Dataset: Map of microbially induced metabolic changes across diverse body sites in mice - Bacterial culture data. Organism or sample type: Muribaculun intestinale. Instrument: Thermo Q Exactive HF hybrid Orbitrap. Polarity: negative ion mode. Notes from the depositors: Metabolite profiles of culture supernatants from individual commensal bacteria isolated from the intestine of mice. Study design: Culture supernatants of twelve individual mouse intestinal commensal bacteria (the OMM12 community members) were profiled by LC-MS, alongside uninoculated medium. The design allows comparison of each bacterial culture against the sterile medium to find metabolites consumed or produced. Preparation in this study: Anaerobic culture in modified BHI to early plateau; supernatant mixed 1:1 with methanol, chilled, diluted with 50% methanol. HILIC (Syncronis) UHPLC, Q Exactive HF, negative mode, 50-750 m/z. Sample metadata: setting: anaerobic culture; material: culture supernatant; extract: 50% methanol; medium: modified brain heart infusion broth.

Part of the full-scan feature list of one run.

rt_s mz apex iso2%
403 524.595 1.0e4 -
403 552.549 9.6e3 -
403 569.879 9.6e3 -
404 499.202 8.7e4 -
404 504.627 4.3e4 -
404 495.947 3.5e4 -
404 440.678 2.9e4 -
404 350.764 2.2e4 -
404 521.184 1.9e4 -
404 304.741 1.8e4 -
404 177.912 1.5e4 -
404 290.016 1.5e4 -
404 396.004 1.5e4 -
404 456.698 1.4e4 -
404 124.885 1.3e4 -
404 428.690 1.2e4 -
404 178.858 1.1e4 -
405 80.974 8.0e4 -
405 222.029 7.8e4 -
405 160.879 7.2e4 -
405 300.045 3.7e4 -
405 354.758 2.5e4 -
405 522.598 2.5e4 -
405 454.701 2.4e4 -
405 506.624 2.4e4 -
405 429.197 2.4e4 -
405 493.950 2.3e4 -
405 92.922 2.1e4 -
405 248.032 1.9e4 -
405 92.920 1.7e4 -
405 92.933 1.7e4 -
405 652.492 1.6e4 -
405 324.912 1.5e4 -
405 182.834 1.5e4 -
405 94.919 1.4e4 -
405 160.828 1.3e4 -
405 160.825 1.3e4 -
405 168.875 1.3e4 -
405 92.936 1.2e4 -
405 162.824 1.2e4 -
405 555.902 1.1e4 -
405 632.524 1.1e4 -
405 162.821 1.1e4 -
405 301.969 1.0e4 -
405 455.860 9.4e3 -
405 611.863 9.4e3 -
405 229.118 8.7e4 -
405 160.803 6.6e4 -
405 162.799 6.1e4 -
405 289.943 6.1e4 -
405 382.719 4.5e4 -
405 352.761 4.0e4 -
405 291.940 3.5e4 -
405 299.972 3.0e4 -
405 558.591 2.9e4 -
405 412.716 2.3e4 -
405 164.796 1.9e4 -
405 217.864 1.9e4 -
405 498.636 1.8e4 -
405 340.781 1.7e4 -
405 147.044 1.7e4 -
405 553.905 1.5e4 -
405 382.027 1.4e4 -
405 223.899 1.4e4 -
405 286.139 1.4e4 -
405 92.932 1.4e4 -
405 419.155 1.3e4 -
405 272.080 1.3e4 -
405 92.923 1.1e4 -
405 92.947 1.0e4 -
405 165.018 9.5e3 -
406 185.844 3.7e4 -
406 84.009 3.3e4 -
406 310.000 2.0e4 -
406 224.026 1.9e4 -
406 620.544 1.3e4 -
406 176.888 1.2e4 -
406 368.734 1.1e4 -
406 112.963 4.3e4 -
406 453.962 1.1e4 -
406 178.050 1.1e4 -
407 300.119 4.8e4 -
407 94.942 3.1e4 -
407 282.822 2.0e4 -
407 336.095 1.7e4 -
407 317.040 1.3e4 -
407 525.246 1.1e4 -
407 190.887 9.4e3 -
408 280.825 9.1e4 -
408 294.802 8.1e4 -
408 92.944 6.9e4 -
408 222.867 6.7e4 -
408 334.790 5.4e4 -
408 338.784 5.1e4 -
408 296.799 3.3e4 -
408 396.742 3.0e4 -
408 204.042 2.5e4 -
408 237.100 2.5e4 -
408 452.703 2.4e4 -
408 362.789 2.2e4 -
408 556.311 2.1e4 -
408 468.677 1.8e4 -
408 341.145 1.8e4 -
408 164.909 1.5e4 -
408 633.323 1.5e4 -
408 358.003 1.4e4 -
408 230.121 1.1e4 -
408 398.739 1.0e4 -
408 164.875 9.5e3 -
408 414.713 9.5e3 -
408 336.787 7.8e4 -
408 292.805 5.2e4 -
408 330.202 4.6e4 -
408 394.745 3.4e4 -
408 366.178 2.7e4 -
408 102.937 2.6e4 -
408 119.946 2.5e4 -
408 360.792 1.8e4 -
408 489.270 1.6e4 -
408 130.874 1.4e4 -
408 105.957 1.4e4 -
408 470.674 1.4e4 -
408 418.751 1.2e4 -
408 450.706 1.2e4 -
408 396.972 1.1e4 -
408 464.729 9.5e3 -
409 315.035 6.0e4 -
409 410.719 2.2e4 -
409 420.748 1.7e4 -
409 462.732 1.2e4 -
409 453.192 3.3e4 -
409 235.108 3.1e4 -
409 337.017 2.7e4 -
409 455.189 1.2e4 -
409 394.975 1.2e4 -
409 104.933 1.1e4 -
409 422.745 9.9e3 -
409 478.706 9.6e3 -
410 128.877 1.0e5 -
410 257.956 9.1e4 -
410 302.834 5.6e4 -
410 419.205 2.7e4 -
410 404.774 2.4e4 -
410 416.800 1.4e4 -
410 432.774 9.9e3 -
411 162.912 9.7e4 -
411 188.045 8.5e4 -
411 417.216 7.5e4 -
411 312.863 7.5e4 -
411 356.844 6.5e4 -
411 290.854 6.5e4 -
411 354.847 6.2e4 -
411 346.815 6.0e4 -
411 304.831 5.4e4 -
411 388.062 5.3e4 37
411 314.860 4.5e4 -
411 344.818 4.1e4 -
411 441.187 4.1e4 -
411 380.850 3.6e4 -
411 422.834 3.3e4 -
411 348.813 3.2e4 -
411 424.831 3.1e4 -
411 246.873 3.0e4 -
411 370.821 2.9e4 -
411 351.076 2.7e4 -
411 372.818 2.7e4 -
411 146.982 2.6e4 -
411 414.803 2.6e4 -
411 190.042 2.4e4 -
411 412.806 2.2e4 -
411 358.841 2.1e4 -
411 174.864 2.1e4 -
411 279.058 2.0e4 -
411 438.808 1.9e4 -
411 325.064 1.9e4 -
411 430.776 1.8e4 -
411 306.828 1.7e4 -
411 406.771 1.6e4 -
411 364.786 1.5e4 -
411 428.779 1.5e4 -
411 74.962 1.4e4 -
411 446.020 1.4e4 -
411 472.761 1.3e4 -
411 415.200 1.3e4 -
411 482.790 1.3e4 -
411 324.019 1.3e4 -
411 148.979 1.2e4 -
411 443.184 1.2e4 -
411 141.967 1.1e4 -
411 499.145 1.1e4 -
411 306.844 1.1e4 -
411 316.857 1.0e4 -
411 517.184 1.0e4 -
411 474.758 1.0e4 -
411 374.815 9.6e3 -
411 498.764 9.5e3 -
411 172.940 1.0e5 -
411 283.163 1.0e5 -
411 279.108 7.7e4 -
411 227.139 5.4e4 -
